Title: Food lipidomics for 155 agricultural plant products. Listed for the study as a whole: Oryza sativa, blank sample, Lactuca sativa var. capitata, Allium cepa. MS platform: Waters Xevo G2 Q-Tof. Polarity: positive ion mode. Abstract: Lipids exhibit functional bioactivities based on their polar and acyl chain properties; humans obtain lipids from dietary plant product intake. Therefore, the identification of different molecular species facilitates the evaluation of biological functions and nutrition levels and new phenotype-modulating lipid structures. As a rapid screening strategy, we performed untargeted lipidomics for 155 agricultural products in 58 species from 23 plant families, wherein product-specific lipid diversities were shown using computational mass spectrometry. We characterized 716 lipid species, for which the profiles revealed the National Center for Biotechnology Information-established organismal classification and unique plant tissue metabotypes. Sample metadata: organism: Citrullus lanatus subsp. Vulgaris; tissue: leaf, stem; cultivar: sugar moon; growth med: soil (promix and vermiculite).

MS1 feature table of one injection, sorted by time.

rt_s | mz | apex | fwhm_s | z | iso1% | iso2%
490 | 704.632 | 1.4e3 | 7 | - | - | -
490 | 409.380 | 1.2e3 | 3 | - | - | -
490 | 738.772 | 9.5e2 | 2 | 1 | 69 | -
490 | 926.821 | 7.8e2 | 5 | - | - | -
490 | 724.706 | 5.4e2 | 7 | - | - | -
490 | 874.755 | 4.5e2 | 3 | - | - | -
490 | 912.816 | 4.2e2 | 6 | - | - | -
490 | 808.740 | 1.5e3 | 9 | - | - | -
490 | 884.767 | 1.5e3 | 6 | - | - | -
490 | 873.587 | 4.2e2 | 4 | - | - | -
490 | 810.773 | 3.8e2 | 6 | - | - | -
490 | 794.771 | 3.7e2 | 3 | - | - | -
491 | 1022.884 | 1.0e3 | 8 | 1 | 92 | -
491 | 710.468 | 6.5e2 | 9 | - | - | -
491 | 410.382 | 5.8e2 | 4 | - | - | -
491 | 139.122 | 9.6e2 | 5 | - | - | -
491 | 780.784 | 7.1e2 | 5 | - | - | -
491 | 715.696 | 6.1e2 | 5 | - | - | -
491 | 1064.925 | 5.4e2 | 4 | - | - | -
491 | 754.789 | 3.8e2 | 4 | - | - | -
492 | 684.663 | 1.5e3 | 6 | - | - | -
492 | 739.759 | 7.0e2 | 3 | - | - | -
492 | 774.518 | 5.8e2 | 6 | - | - | -
492 | 771.540 | 4.4e2 | 4 | - | - | -
492 | 207.158 | 3.9e2 | 11 | - | - | -
493 | 872.566 | 1.0e3 | 22 | - | - | -
493 | 437.468 | 7.4e2 | 5 | 1 | 44 | -
493 | 1008.871 | 7.0e2 | 7 | - | - | -
493 | 279.162 | 5.2e2 | 4 | - | - | -
493 | 151.123 | 4.1e2 | 7 | - | - | -
493 | 724.760 | 3.3e2 | 6 | - | - | -
494 | 851.706 | 7.5e2 | 5 | 1 | 64 | -
494 | 1007.861 | 4.6e2 | 6 | - | - | -
494 | 928.853 | 3.9e2 | 8 | - | - | -
494 | 918.822 | 3.7e2 | 5 | - | - | -
494 | 958.858 | 3.5e2 | 4 | - | - | -
495 | 893.691 | 8.0e2 | 6 | - | - | -
495 | 962.833 | 7.9e2 | 6 | 1 | 31 | -
495 | 1003.874 | 3.8e2 | 5 | - | - | -
495 | 128.112 | 3.7e2 | 5 | - | - | -
495 | 710.671 | 3.7e2 | 5 | - | - | -
496 | 886.785 | 1.2e3 | 6 | - | - | -
496 | 894.542 | 7.1e2 | 14 | - | - | -
496 | 917.804 | 5.1e2 | 7 | - | - | -
496 | 879.738 | 4.1e2 | 3 | - | - | -
496 | 1024.905 | 4.0e2 | 5 | - | - | -
496 | 988.856 | 1.2e3 | 8 | 1 | 78 | -
496 | 834.751 | 1.1e3 | 8 | 1 | 74 | -
496 | 706.646 | 4.8e2 | 4 | - | - | -
496 | 930.814 | 4.4e2 | 3 | - | - | -
496 | 1541.178 | 3.9e2 | 5 | - | - | -
497 | 942.825 | 1.6e3 | 9 | - | - | -
497 | 693.727 | 8.8e2 | 4 | - | - | -
497 | 183.150 | 6.5e2 | 7 | - | - | -
497 | 928.814 | 6.4e2 | 7 | - | - | -
497 | 837.761 | 4.3e2 | 8 | - | - | -
497 | 167.031 | 3.3e2 | 4 | - | - | -
497 | 879.724 | 3.2e2 | 5 | - | - | -
497 | 114.092 | 6.5e2 | 7 | - | - | -
497 | 835.748 | 6.0e2 | 9 | - | - | -
497 | 450.354 | 3.8e2 | 4 | - | - | -
498 | 942.872 | 4.2e2 | 8 | - | - | -
498 | 873.574 | 4.1e2 | 7 | - | - | -
498 | 879.647 | 3.7e2 | 5 | - | - | -
498 | 894.722 | 3.5e2 | 6 | - | - | -
499 | 758.565 | 7.3e2 | 8 | - | - | -
499 | 1541.153 | 4.1e2 | 5 | - | - | -
499 | 992.865 | 3.5e2 | 6 | - | - | -
500 | 908.514 | 5.4e2 | 9 | - | - | -
501 | 792.563 | 6.5e2 | 5 | - | - | -
501 | 993.847 | 5.9e2 | 4 | - | - | -
501 | 780.533 | 4.7e2 | 10 | - | - | -
501 | 199.173 | 3.7e2 | 7 | - | - | -
501 | 714.500 | 4.8e2 | 14 | - | - | -
501 | 409.380 | 4.1e2 | 6 | - | - | -
501 | 788.711 | 4.1e2 | 4 | - | - | -
501 | 992.849 | 3.9e2 | 5 | - | - | -
501 | 199.179 | 3.5e2 | 5 | - | - | -
502 | 188.954 | 8.5e2 | 3 | - | - | -
502 | 742.678 | 4.8e2 | 6 | - | - | -
502 | 612.559 | 3.5e2 | 3 | - | - | -
502 | 149.016 | 3.2e2 | 7 | - | - | -
503 | 1014.875 | 1.1e3 | 6 | 1 | 53 | -
503 | 970.825 | 6.6e2 | 4 | - | - | -
503 | 701.669 | 4.6e2 | 4 | - | - | -
504 | 190.958 | 8.4e2 | 25 | - | - | -
504 | 756.554 | 5.9e2 | 12 | - | - | -
504 | 151.120 | 5.2e2 | 5 | - | - | -
504 | 860.784 | 4.4e2 | 9 | - | - | -
504 | 710.464 | 3.8e2 | 5 | - | - | -
504 | 903.746 | 1.6e3 | 6 | - | - | -
504 | 968.831 | 1.2e3 | 7 | - | - | -
504 | 912.798 | 6.6e2 | 10 | - | - | -
504 | 689.607 | 6.0e2 | 8 | - | - | -
504 | 895.547 | 3.4e2 | 7 | - | - | -
505 | 698.643 | 1.4e3 | 3 | - | - | -
505 | 707.729 | 1.3e3 | 3 | - | - | -
505 | 977.819 | 5.4e2 | 5 | - | - | -
505 | 873.585 | 4.8e2 | 10 | - | - | -
505 | 427.380 | 4.8e2 | 8 | - | - | -
